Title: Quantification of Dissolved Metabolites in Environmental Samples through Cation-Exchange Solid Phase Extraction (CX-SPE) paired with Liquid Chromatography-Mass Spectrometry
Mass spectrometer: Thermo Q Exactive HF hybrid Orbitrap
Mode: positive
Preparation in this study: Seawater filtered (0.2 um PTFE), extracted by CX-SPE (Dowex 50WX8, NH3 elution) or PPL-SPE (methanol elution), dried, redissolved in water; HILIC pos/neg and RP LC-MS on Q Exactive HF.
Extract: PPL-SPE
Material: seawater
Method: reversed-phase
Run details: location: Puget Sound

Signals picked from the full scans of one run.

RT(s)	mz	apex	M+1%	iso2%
61	184.097	1.2e5	-	-
61	312.108	9.6e4	-	-
61	143.082	9.6e4	-	-
61	331.198	9.6e4	-	-
61	202.071	8.9e4	-	-
61	167.107	8.2e4	-	-
61	282.097	7.9e4	-	-
61	359.109	6.5e4	-	-
61	158.154	1.7e5	-	-
61	115.964	1.4e5	-	-
61	111.969	1.3e5	-	-
61	110.097	1.2e5	-	-
61	195.959	1.0e5	-	-
61	339.155	7.8e4	-	-
61	304.139	7.4e4	-	-
61	171.113	7.0e4	-	-
61	252.123	1.5e5	-	-
61	189.033	1.0e5	-	-
61	279.134	9.3e4	-	-
61	184.061	8.9e4	-	-
61	91.028	8.3e4	-	-
61	200.973	7.9e4	-	-
61	101.985	7.1e4	-	-
61	308.124	7.0e4	-	-
62	140.071	3.1e5	-	-
62	93.045	1.6e5	-	-
62	112.018	1.0e5	-	-
62	234.097	9.6e4	-	-
62	157.047	9.5e4	-	-
62	181.061	8.7e4	-	-
62	196.133	7.9e4	-	-
62	169.122	6.6e4	-	-
62	99.513	2.0e5	-	-
62	228.160	1.7e5	-	-
62	250.108	1.6e5	-	-
62	276.144	1.2e5	-	-
62	129.979	1.1e5	-	-
62	126.990	9.3e4	-	-
62	245.150	8.4e4	-	-
62	152.995	8.4e4	-	-
62	434.130	7.6e4	-	-
62	260.161	6.6e4	-	-
62	164.107	4.6e5	-	-
62	186.149	2.6e5	-	-
62	264.123	1.1e5	-	-
62	144.982	9.6e4	-	-
62	171.102	9.6e4	-	-
62	185.024	9.4e4	-	-
62	286.176	8.1e4	-	-
62	169.977	8.0e4	-	-
62	230.085	7.6e4	-	-
62	352.150	6.7e4	-	-
62	141.047	2.0e5	-	-
62	141.034	1.9e5	-	-
62	183.077	1.5e5	-	-
62	192.087	1.4e5	-	-
62	404.119	1.1e5	-	-
62	238.144	9.6e4	-	-
63	136.062	5.0e5	-	-
63	269.087	2.4e5	-	-
63	379.114	9.2e4	-	-
63	258.134	8.1e4	-	-
63	179.082	1.5e5	-	-
63	150.055	1.1e5	-	-
63	156.991	9.1e4	-	-
63	237.055	8.5e4	-	-
63	265.119	8.1e4	-	-
63	446.130	7.9e4	-	-
63	196.028	4.3e5	-	-
63	124.076	2.6e5	-	-
63	113.024	2.4e5	-	-
63	173.012	2.1e5	-	-
63	128.036	2.1e5	-	-
63	107.523	1.8e5	-	-
63	116.529	1.6e5	-	-
63	208.133	1.4e5	-	-
64	119.031	2.1e5	-	-
64	139.544	1.4e5	-	-
64	328.103	1.3e5	-	-
64	149.953	1.1e5	-	-
64	264.108	1.3e5	-	-
64	370.114	1.1e5	-	-
64	340.103	1.0e5	-	-
64	294.118	9.1e4	-	-
64	361.208	8.8e4	-	-
64	298.093	8.1e4	-	-
64	102.055	7.9e4	-	-
64	329.087	6.4e4	-	-
64	177.112	3.5e5	-	-
64	279.075	2.6e5	-	-
64	127.029	2.3e5	-	-
64	233.079	2.0e5	-	-
64	189.007	1.8e5	-	-
64	137.552	1.7e5	-	-
64	146.154	1.7e5	-	-
64	232.082	1.6e5	-	-
64	227.995	1.5e5	-	-
64	316.103	1.4e5	-	-
64	374.109	1.3e5	-	-
64	376.124	1.3e5	-	-
64	332.098	1.3e5	-	-
64	318.119	1.1e5	-	-
64	383.145	1.0e5	-	-
64	280.129	9.8e4	-	-
64	371.145	9.4e4	-	-
64	129.066	9.2e4	-	-
64	411.140	8.8e4	-	-
64	308.113	8.8e4	-	-
64	226.071	8.7e4	-	-
64	401.120	8.4e4	-	-
64	256.129	8.2e4	-	-
64	332.182	7.7e4	-	-
64	364.124	7.4e4	-	-
65	228.059	5.0e5	-	-
65	191.075	4.2e5	-	-
65	113.065	4.1e5	-	-
65	126.042	3.6e5	-	-
65	95.061	3.1e5	-	-
65	121.065	3.1e5	-	-
65	233.038	3.0e5	-	-
65	191.091	2.0e5	-	-
65	114.534	1.9e5	-	-
65	215.028	1.9e5	-	-
65	369.130	1.8e5	-	-
65	367.114	1.6e5	-	-
65	147.056	1.6e5	-	-
65	272.027	1.4e5	-	-
65	127.058	1.4e5	-	-
65	142.043	1.4e5	-	-
65	135.548	1.4e5	-	-
65	358.114	1.4e5	-	-
65	115.521	1.3e5	-	-
65	416.119	1.1e5	-	-
65	390.140	1.1e5	-	-
65	381.130	1.1e5	-	-
65	138.091	1.0e5	-	-
65	348.129	1.0e5	-	-
65	167.070	1.0e5	-	-
65	376.172	1.0e5	-	-
65	228.087	9.9e4	-	-
65	371.098	9.9e4	-	-
65	270.097	9.7e4	-	-
65	368.146	9.3e4	-	-
65	355.150	9.1e4	-	-
65	253.050	9.1e4	-	-
65	334.197	9.0e4	-	-
65	392.119	9.0e4	-	-
65	219.054	8.6e4	-	-
65	432.114	8.1e4	-	-
65	336.129	8.0e4	-	-
65	350.109	7.1e4	-	-
65	370.125	6.7e4	-	-
65	199.181	3.7e5	-	-
65	179.567	3.0e5	-	-
65	132.073	2.8e5	-	-
65	114.049	2.7e5	-	-
65	115.039	2.4e5	-	-
65	232.583	1.7e5	-	-
65	301.065	1.6e5	-	-
65	251.103	1.5e5	-	-
65	136.034	1.4e5	-	-
65	346.114	1.4e5	-	-
65	153.066	1.2e5	-	-
65	318.203	1.1e5	-	-
65	296.149	1.0e5	-	-
65	328.139	9.6e4	-	-
65	221.075	9.0e4	-	-
65	187.108	8.7e4	-	-
65	427.135	7.8e4	-	-
65	163.097	2.0e5	-	-
65	144.052	1.3e5	-	-
65	386.109	1.2e5	-	-
65	124.112	1.2e5	-	-
65	184.986	1.1e5	-	-
65	127.050	1.1e5	-	-
65	210.076	9.9e4	-	-
65	362.145	9.9e4	-	-
65	399.140	9.6e4	-	-
65	166.072	8.6e4	-	-
65	446.130	8.5e4	-	-
65	343.103	8.1e4	-	-
65	268.118	7.9e4	-	-
65	384.129	7.7e4	-	-
65	378.140	7.2e4	-	-
66	219.134	3.7e5	-	-
66	168.063	3.6e5	-	-
66	96.045	2.8e5	-	-
66	212.114	2.3e5	-	-
66	284.113	1.6e5	-	-
66	181.061	1.3e5	-	-
66	222.546	1.2e5	-	-
66	300.202	1.2e5	-	-
66	418.135	1.2e5	-	-
66	272.170	1.1e5	-	-
66	277.126	1.1e5	-	-
66	193.097	1.0e5	-	-
66	152.057	2.5e5	-	-
66	246.145	1.9e5	-	-
66	162.076	1.9e5	-	-
66	191.139	1.6e5	-	-
